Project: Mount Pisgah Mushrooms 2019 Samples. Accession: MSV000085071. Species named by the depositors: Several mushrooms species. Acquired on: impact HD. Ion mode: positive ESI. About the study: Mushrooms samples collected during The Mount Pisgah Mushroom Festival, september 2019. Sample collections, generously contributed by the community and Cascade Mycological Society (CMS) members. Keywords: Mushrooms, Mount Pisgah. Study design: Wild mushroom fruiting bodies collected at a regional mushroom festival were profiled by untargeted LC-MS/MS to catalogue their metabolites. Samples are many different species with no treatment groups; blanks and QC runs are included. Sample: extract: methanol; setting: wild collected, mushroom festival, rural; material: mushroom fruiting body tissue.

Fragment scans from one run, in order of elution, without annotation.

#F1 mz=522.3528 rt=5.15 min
86.066 49, 104.079 241, 124.974 57, 184.053 1000, 185.056 59, 417.291 88, 433.286 482, 434.290 118, 520.356 131, 522.354 129

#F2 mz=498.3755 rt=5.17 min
144.078 54, 236.133 1000, 237.136 118, 480.364 178, 481.366 53, 498.375 872

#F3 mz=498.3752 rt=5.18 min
144.079 49, 236.133 1000, 237.136 101, 480.364 151, 481.367 50, 498.375 708

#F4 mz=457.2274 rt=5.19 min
152.084 508, 194.984 225, 198.093 1000, 233.064 354, 261.061 512, 313.059 190, 337.263 472, 387.086 195, 400.096 324, 416.164 495, 430.180 358, 440.166 308, 443.151 444, 457.227 722

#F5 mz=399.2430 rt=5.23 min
83.057 178, 95.055 111, 98.956 625, 101.069 224, 119.059 162, 121.075 120, 124.973 317, 142.987 367, 199.054 1000, 299.146 332, 337.195 130, 397.188 181, 397.279 127, 399.240 119

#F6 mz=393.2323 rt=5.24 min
81.040 46, 85.071 46, 95.057 143, 98.956 463, 109.073 85, 154.988 1000, 155.992 54, 239.221 43

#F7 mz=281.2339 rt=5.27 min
81.039 618, 83.055 407, 93.041 421, 95.057 1000, 97.072 429, 105.042 461, 107.058 524, 109.074 762, 119.059 667, 121.075 414, 133.076 788, 135.092 367, 147.093 581, 161.110 421

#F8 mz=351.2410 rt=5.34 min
79.020 67, 93.039 109, 107.057 135, 123.088 60, 133.075 78, 135.092 77, 191.124 51, 349.225 78, 351.244 1000

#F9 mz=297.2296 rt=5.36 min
81.039 130, 93.040 59, 95.056 208, 107.058 46, 109.073 108, 121.075 76, 135.091 60, 169.137 262, 183.117 1000, 184.121 97, 251.221 126

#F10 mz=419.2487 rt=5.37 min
83.055 72, 95.056 133, 98.956 412, 105.041 121, 107.058 73, 109.073 116, 121.075 121, 123.030 100, 124.013 69, 135.091 114, 149.108 62, 154.988 1000, 353.191 194, 371.202 84

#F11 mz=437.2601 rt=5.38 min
95.056 94, 97.073 79, 98.955 512, 109.073 134, 121.075 167, 135.091 148, 140.044 336, 149.110 90, 154.988 886, 172.999 128, 265.238 140, 337.263 113, 339.279 1000, 340.282 218

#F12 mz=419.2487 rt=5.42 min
67.022 73, 81.037 99, 95.058 145, 98.957 290, 105.041 101, 123.090 91, 135.092 130, 137.072 100, 147.094 102, 149.111 127, 154.988 1000, 161.109 81, 263.222 134, 353.191 73

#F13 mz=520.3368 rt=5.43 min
86.066 52, 104.079 227, 184.053 1000, 185.056 53, 520.336 104

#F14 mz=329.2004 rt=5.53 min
109.074 147, 121.074 88, 149.073 371, 161.074 90, 163.090 62, 175.090 404, 187.092 217, 189.107 225, 201.109 118, 215.124 56, 243.192 56, 253.179 137, 271.192 1000, 272.194 110

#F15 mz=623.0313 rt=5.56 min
295.177 55, 321.227 133, 331.944 79, 351.949 80, 393.963 174, 413.971 91, 415.965 101, 455.981 114, 475.990 148, 477.985 313, 540.003 857, 541.005 95, 558.013 218, 623.031 1000

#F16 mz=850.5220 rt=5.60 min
231.158 331, 245.174 345, 273.171 556, 291.183 457, 308.210 380, 326.221 394, 344.234 603, 570.450 278, 588.461 868, 589.465 321, 606.475 932, 607.477 334, 624.484 1000, 625.485 479

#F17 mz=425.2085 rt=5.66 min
207.045 51, 281.122 273, 282.130 25, 301.240 21, 309.119 61, 327.131 39, 365.184 517, 366.187 134, 369.144 26, 383.193 22, 425.208 1000

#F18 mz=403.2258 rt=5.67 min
110.981 164, 128.993 1000, 129.996 70, 138.979 452, 156.990 177, 185.061 364

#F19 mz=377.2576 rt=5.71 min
157.078 511, 159.094 206, 171.099 72, 183.096 100, 195.098 96, 223.131 136, 235.131 87, 237.145 66, 249.151 102, 250.154 183, 251.161 79, 337.196 107, 375.297 225, 377.257 1000

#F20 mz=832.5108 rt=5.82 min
273.170 301, 280.211 239, 290.200 210, 291.183 268, 308.209 366, 326.221 499, 340.275 340, 344.232 637, 588.462 341, 589.464 177, 606.473 857, 607.475 377, 624.482 1000, 625.487 408

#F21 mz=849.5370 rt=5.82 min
273.171 98, 291.184 129, 308.210 146, 326.221 169, 340.274 141, 344.233 344, 588.462 156, 606.472 551, 607.478 221, 624.483 1000, 625.487 393, 626.488 107, 646.465 214, 810.503 97

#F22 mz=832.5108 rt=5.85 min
239.183 147, 253.239 122, 280.212 161, 291.184 130, 308.210 165, 326.220 146, 340.273 223, 344.233 1000, 345.236 172, 588.461 176, 606.471 602, 607.475 269, 624.482 671, 625.488 295

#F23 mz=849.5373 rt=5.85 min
308.209 124, 326.220 121, 340.274 200, 344.233 605, 345.238 137, 588.463 120, 606.472 577, 607.478 205, 624.483 1000, 625.486 450, 626.489 104, 646.465 234, 664.475 120, 810.498 118

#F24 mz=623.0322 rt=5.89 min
289.929 65, 331.945 104, 351.952 69, 393.963 192, 395.959 56, 413.971 102, 415.965 136, 455.983 109, 475.988 193, 477.985 341, 540.003 912, 541.006 92, 558.013 276, 623.031 1000

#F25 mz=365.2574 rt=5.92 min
107.061 29, 201.144 27, 203.036 54, 295.181 33, 365.256 1000

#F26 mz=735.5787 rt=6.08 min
377.257 43, 379.273 1000, 380.277 262, 599.503 277

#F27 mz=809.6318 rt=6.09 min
150.042 68, 151.048 83, 184.054 156, 247.079 80, 325.246 77, 326.244 70, 359.136 55, 379.272 290, 380.279 100, 451.309 210, 452.313 79, 453.329 1000, 454.335 423, 455.335 60

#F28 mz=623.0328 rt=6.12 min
331.943 99, 351.950 77, 373.957 53, 393.965 144, 413.971 111, 415.966 97, 455.983 101, 457.986 62, 475.988 151, 477.984 308, 540.003 900, 541.006 101, 558.013 247, 623.032 1000

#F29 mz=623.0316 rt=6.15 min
289.931 62, 331.943 78, 393.963 155, 413.970 125, 415.967 108, 455.983 116, 475.989 139, 477.985 328, 540.004 793, 541.007 104, 558.013 260, 623.032 1000

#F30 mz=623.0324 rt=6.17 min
289.930 55, 331.946 67, 333.940 53, 351.949 76, 393.964 154, 413.972 109, 415.965 100, 455.984 145, 475.989 170, 477.984 335, 540.005 761, 541.005 95, 558.016 250, 623.032 1000

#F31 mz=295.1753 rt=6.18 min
73.017 52, 97.036 55, 238.098 56, 293.157 123, 295.174 1000

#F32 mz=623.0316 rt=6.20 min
351.952 82, 393.963 235, 395.959 60, 413.971 105, 415.965 116, 455.983 150, 475.990 168, 477.983 357, 540.005 956, 541.006 116, 558.013 304, 561.250 78, 621.269 308, 623.032 1000

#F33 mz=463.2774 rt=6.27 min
95.054 20, 109.073 15, 119.057 14, 131.023 20, 355.214 342, 356.219 55, 357.224 22, 373.228 14, 463.277 1000

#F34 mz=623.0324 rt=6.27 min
331.944 123, 351.947 63, 393.962 155, 413.966 86, 415.968 124, 455.980 138, 457.976 59, 475.989 165, 477.983 337, 540.004 846, 541.003 100, 558.015 277, 561.246 51, 623.032 1000

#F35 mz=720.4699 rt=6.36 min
81.040 53, 109.073 54, 120.940 281, 245.211 54, 263.221 87, 439.218 80, 599.503 755, 600.507 255, 601.508 99, 602.519 73, 621.484 1000, 622.489 427, 623.494 149, 720.467 175

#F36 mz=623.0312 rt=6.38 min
289.932 59, 331.947 60, 351.954 69, 353.946 50, 393.962 160, 413.968 73, 415.966 92, 455.984 146, 475.990 134, 477.984 287, 540.003 860, 541.008 98, 558.016 244, 623.032 1000

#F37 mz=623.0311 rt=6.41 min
289.933 63, 331.947 66, 351.949 84, 393.963 206, 395.959 48, 413.968 79, 415.965 93, 455.981 157, 475.990 150, 477.984 313, 540.003 875, 541.010 78, 558.014 290, 623.032 1000

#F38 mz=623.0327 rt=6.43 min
331.944 126, 351.951 111, 353.946 60, 393.962 221, 413.969 138, 415.966 120, 455.981 175, 457.977 65, 475.988 191, 477.985 377, 540.003 904, 541.008 90, 558.015 305, 623.031 1000

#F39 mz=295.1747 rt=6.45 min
151.089 84, 179.049 57, 254.269 52, 293.161 281, 295.175 1000

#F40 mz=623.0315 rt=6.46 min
331.943 119, 333.940 71, 351.951 68, 393.964 166, 413.971 137, 415.966 119, 455.981 231, 457.978 57, 475.988 128, 477.985 348, 540.004 828, 541.006 99, 558.014 312, 623.032 1000

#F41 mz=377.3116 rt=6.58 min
105.043 50, 142.054 112, 157.079 1000, 158.081 156, 159.095 396, 171.099 58, 172.103 53, 195.097 67, 197.113 50, 251.161 74, 252.170 73, 253.173 73, 266.183 48, 377.312 553

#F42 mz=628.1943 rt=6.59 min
73.015 215, 223.046 410, 225.025 245, 266.983 108, 281.037 145, 284.996 377, 299.050 409, 300.049 102, 355.059 1000, 356.060 381, 357.058 196, 359.018 207, 360.018 105, 371.092 142

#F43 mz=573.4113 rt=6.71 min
105.043 11, 133.058 13, 177.090 13, 178.094 14, 199.108 11, 203.030 10, 269.126 13, 365.097 29, 366.106 11, 570.205 10, 571.425 12, 573.410 1000

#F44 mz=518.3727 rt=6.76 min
184.052 149, 249.051 41, 305.117 212, 306.124 40, 361.183 1000, 362.187 262, 363.191 52, 417.248 543, 418.253 134, 473.312 253, 474.316 71

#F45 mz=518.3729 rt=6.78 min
184.053 56, 249.052 57, 305.118 266, 306.122 52, 361.183 1000, 362.188 269, 417.248 450, 418.252 150, 473.313 191, 474.315 73

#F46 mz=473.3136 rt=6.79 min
172.095 57, 249.051 257, 250.056 81, 305.118 708, 306.120 139, 361.183 1000, 362.185 354, 363.188 43, 417.249 162, 418.253 62

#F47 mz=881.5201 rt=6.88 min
283.005 1000, 284.008 68, 285.018 102, 365.098 58, 599.502 227, 600.509 150, 601.511 126, 621.483 111, 719.464 46, 738.508 50, 741.440 43, 760.490 55, 881.521 271

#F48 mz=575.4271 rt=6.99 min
95.057 17, 109.074 8, 209.065 9, 357.308 10, 365.093 30, 573.405 15, 573.497 100, 575.426 1000

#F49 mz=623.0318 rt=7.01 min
289.931 50, 331.944 76, 351.948 67, 353.951 57, 373.959 57, 393.961 250, 413.967 85, 415.969 91, 455.980 149, 475.992 194, 477.985 274, 540.003 768, 558.016 327, 623.033 1000

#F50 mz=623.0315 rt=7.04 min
289.930 80, 331.942 66, 351.953 85, 365.095 65, 393.962 193, 413.968 135, 415.963 84, 455.985 170, 475.991 185, 477.985 330, 540.004 861, 541.003 90, 558.014 236, 623.031 1000

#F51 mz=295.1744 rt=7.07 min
123.091 54, 235.116 52, 254.271 80, 255.269 106, 293.161 251, 295.175 1000

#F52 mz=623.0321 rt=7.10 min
331.947 71, 333.943 58, 351.953 58, 393.962 125, 413.970 102, 415.966 74, 455.985 81, 457.974 50, 475.990 164, 477.985 287, 540.004 828, 541.001 83, 558.016 308, 623.031 1000

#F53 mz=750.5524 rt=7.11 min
750.552 1000

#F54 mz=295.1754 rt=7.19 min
79.022 53, 237.097 51, 254.269 72, 293.158 183, 295.175 1000

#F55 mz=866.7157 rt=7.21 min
259.227 223, 276.255 1000, 277.259 199, 365.096 220, 410.390 173, 506.453 184, 668.635 404, 669.638 155, 670.642 144, 686.646 306, 687.647 158, 848.706 221, 863.685 326, 864.688 160

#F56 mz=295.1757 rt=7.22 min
121.070 48, 184.959 52, 254.272 156, 293.160 293, 295.175 1000

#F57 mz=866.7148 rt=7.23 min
259.227 197, 276.255 1000, 277.259 186, 294.265 146, 506.453 154, 668.637 396, 669.637 209, 670.652 144, 686.641 122, 687.653 137, 848.697 143, 862.680 133, 863.685 435, 864.683 148

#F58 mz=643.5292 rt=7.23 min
133.059 47, 177.090 54, 193.064 49, 208.041 221, 339.284 71, 340.282 108, 365.097 275, 366.100 48, 640.445 433, 640.944 223, 641.450 99, 641.944 74, 643.525 1000

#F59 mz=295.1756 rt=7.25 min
69.038 39, 83.056 72, 121.078 44, 161.075 40, 194.082 38, 254.275 36, 293.159 133, 295.174 1000

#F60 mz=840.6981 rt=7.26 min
259.229 215, 276.254 1000, 277.256 210, 294.266 185, 384.378 219, 480.436 141, 481.438 91, 642.616 389, 643.623 242, 644.630 109, 660.629 259, 661.635 106, 822.689 182, 823.695 92

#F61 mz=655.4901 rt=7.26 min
252.249 64, 264.255 239, 265.237 69, 270.270 71, 282.267 480, 283.272 130, 300.281 180, 319.216 118, 339.278 55, 620.600 81, 638.611 385, 639.610 137, 640.612 51, 655.491 1000

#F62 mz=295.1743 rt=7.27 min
133.037 48, 179.047 45, 236.104 45, 254.270 111, 293.156 261, 295.175 1000

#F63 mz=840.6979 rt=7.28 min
259.227 193, 276.254 1000, 277.257 204, 294.269 95, 384.375 212, 462.424 74, 480.438 164, 642.618 416, 643.619 198, 644.632 88, 660.626 261, 661.634 135, 822.687 187, 823.691 66

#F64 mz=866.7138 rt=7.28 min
259.228 275, 276.255 936, 277.259 249, 410.396 145, 506.451 186, 668.634 575, 669.642 319, 670.653 131, 686.644 214, 687.649 142, 848.698 201, 862.691 314, 863.682 1000, 864.682 312

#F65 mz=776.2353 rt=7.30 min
223.044 342, 284.994 208, 297.069 149, 299.049 541, 300.049 138, 355.060 1000, 356.061 305, 357.058 171, 359.019 330, 360.019 163, 371.092 409, 429.083 248, 704.620 147, 705.625 137

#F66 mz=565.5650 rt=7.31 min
281.281 167, 282.265 956, 283.270 262, 284.275 44, 299.293 264, 309.314 181, 310.299 1000, 311.301 227, 327.326 241, 328.331 62, 365.094 61, 565.562 97

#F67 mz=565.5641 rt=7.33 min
281.280 156, 282.265 1000, 283.269 202, 299.291 210, 300.297 80, 309.314 173, 310.299 943, 311.302 185, 327.324 258, 328.328 43, 565.564 75

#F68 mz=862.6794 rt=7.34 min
276.254 99, 277.251 17, 294.268 23, 295.180 12, 365.097 49, 410.394 14, 506.458 18, 668.633 46, 669.632 20, 670.651 15, 686.644 31, 848.703 16, 849.713 11, 862.679 1000

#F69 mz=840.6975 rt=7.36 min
259.228 160, 276.254 1000, 277.258 182, 294.266 80, 384.378 191, 480.435 140, 481.439 67, 642.618 339, 643.619 198, 644.631 99, 660.629 187, 661.634 97, 822.684 178, 823.690 89

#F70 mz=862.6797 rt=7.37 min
259.227 12, 276.254 64, 277.251 10, 365.096 37, 587.540 13, 588.547 19, 643.521 21, 668.638 21, 670.642 10, 682.624 11, 687.657 11, 745.478 10, 804.552 17, 862.679 1000

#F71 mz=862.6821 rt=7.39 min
200.956 21, 204.043 12, 276.259 32, 295.169 15, 325.103 11, 365.095 37, 587.552 18, 588.554 12, 599.502 17, 617.511 14, 621.482 18, 643.525 19, 668.637 20, 862.681 1000

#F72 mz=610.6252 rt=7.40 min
281.282 293, 282.265 1000, 283.269 202, 299.292 526, 300.296 116, 309.313 311, 310.299 919, 311.304 251, 313.260 85, 327.327 426, 328.330 125, 339.281 46, 565.564 369, 566.569 139

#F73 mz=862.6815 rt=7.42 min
132.962 15, 149.108 15, 242.975 17, 276.254 20, 277.259 15, 365.098 70, 575.498 21, 599.497 22, 621.486 20, 643.527 16, 804.582 15, 805.561 24, 860.670 25, 862.678 1000

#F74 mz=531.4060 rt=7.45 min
104.972 40, 203.032 84, 365.096 1000, 366.098 257, 529.403 50

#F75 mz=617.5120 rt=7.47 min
331.939 116, 339.280 78, 351.953 97, 365.099 121, 393.964 168, 415.967 138, 455.982 105, 475.990 179, 477.984 177, 540.006 591, 558.015 287, 615.491 81, 615.581 201, 617.513 1000

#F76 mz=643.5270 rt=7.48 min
133.061 64, 208.043 52, 209.045 40, 299.293 38, 305.238 51, 311.177 41, 327.332 40, 339.281 55, 340.278 61, 341.290 55, 361.263 42, 365.097 246, 640.410 76, 643.525 1000

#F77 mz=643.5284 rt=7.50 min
339.282 84, 340.281 57, 365.096 216, 366.093 43, 627.371 38, 640.415 104, 641.413 45, 641.633 31, 643.528 1000

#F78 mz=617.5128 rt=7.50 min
109.073 139, 331.948 102, 339.279 171, 365.091 184, 413.973 160, 415.953 96, 455.978 184, 475.990 245, 477.983 498, 540.002 818, 558.013 430, 615.526 121, 615.584 210, 617.512 1000

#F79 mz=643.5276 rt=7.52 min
144.963 25, 176.045 25, 193.104 22, 208.041 32, 337.255 24, 339.278 76, 340.282 57, 361.267 26, 365.097 206, 587.505 24, 640.411 45, 641.379 24, 643.527 1000

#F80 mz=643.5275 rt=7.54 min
89.028 26, 93.042 23, 95.059 37, 96.058 30, 133.060 31, 339.279 124, 340.280 48, 361.257 34, 365.096 210, 479.212 28, 585.495 23, 587.552 24, 640.400 45, 643.528 1000

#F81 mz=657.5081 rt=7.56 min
119.059 29, 139.051 27, 279.144 27, 282.270 33, 307.174 30, 319.213 78, 340.279 42, 365.082 30, 654.341 40, 654.469 40, 655.378 100, 655.489 116, 655.584 51, 657.506 1000

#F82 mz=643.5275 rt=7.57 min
123.053 28, 137.033 25, 195.081 28, 208.045 40, 299.293 26, 339.282 115, 340.288 61, 341.285 55, 361.261 26, 365.094 222, 640.414 55, 640.491 36, 641.363 30, 643.528 1000

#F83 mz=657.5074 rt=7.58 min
133.059 23, 154.986 23, 166.150 25, 300.888 23, 319.212 112, 320.212 33, 339.281 28, 365.102 64, 366.102 30, 375.241 34, 655.394 57, 655.487 105, 655.565 39, 657.507 1000

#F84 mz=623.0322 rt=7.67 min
289.930 84, 331.939 122, 354.930 74, 365.096 96, 393.973 133, 413.963 108, 415.969 141, 455.980 189, 475.987 117, 477.983 363, 540.002 898, 541.007 139, 558.017 318, 623.031 1000

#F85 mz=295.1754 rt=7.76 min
105.048 64, 177.064 42, 254.272 205, 293.125 42, 293.157 296, 295.176 1000

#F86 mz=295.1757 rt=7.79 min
237.091 62, 254.268 112, 255.273 49, 293.158 270, 295.176 1000

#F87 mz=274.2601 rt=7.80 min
88.046 65, 131.059 52, 184.961 69, 233.116 54, 256.249 199, 272.245 51, 274.259 1000

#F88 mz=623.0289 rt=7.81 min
331.944 97, 351.948 78, 365.099 143, 393.966 186, 413.969 119, 415.962 71, 455.986 122, 475.987 130, 477.982 387, 478.981 60, 540.004 1000, 558.013 227, 621.411 74, 623.031 931

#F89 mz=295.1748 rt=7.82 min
90.950 65, 170.171 54, 237.092 52, 254.127 69, 254.268 153, 255.268 67, 293.157 156, 295.175 1000

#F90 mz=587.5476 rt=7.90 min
154.946 24, 184.959 97, 193.063 23, 205.058 22, 207.045 23, 291.219 30, 319.215 25, 365.096 199, 366.092 25, 585.314 33, 587.546 1000

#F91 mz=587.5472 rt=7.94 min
89.028 43, 132.963 34, 165.070 36, 175.011 40, 184.960 81, 195.087 32, 203.033 40, 291.220 45, 365.092 220, 366.099 35, 474.314 93, 475.313 65, 558.017 40, 587.548 1000
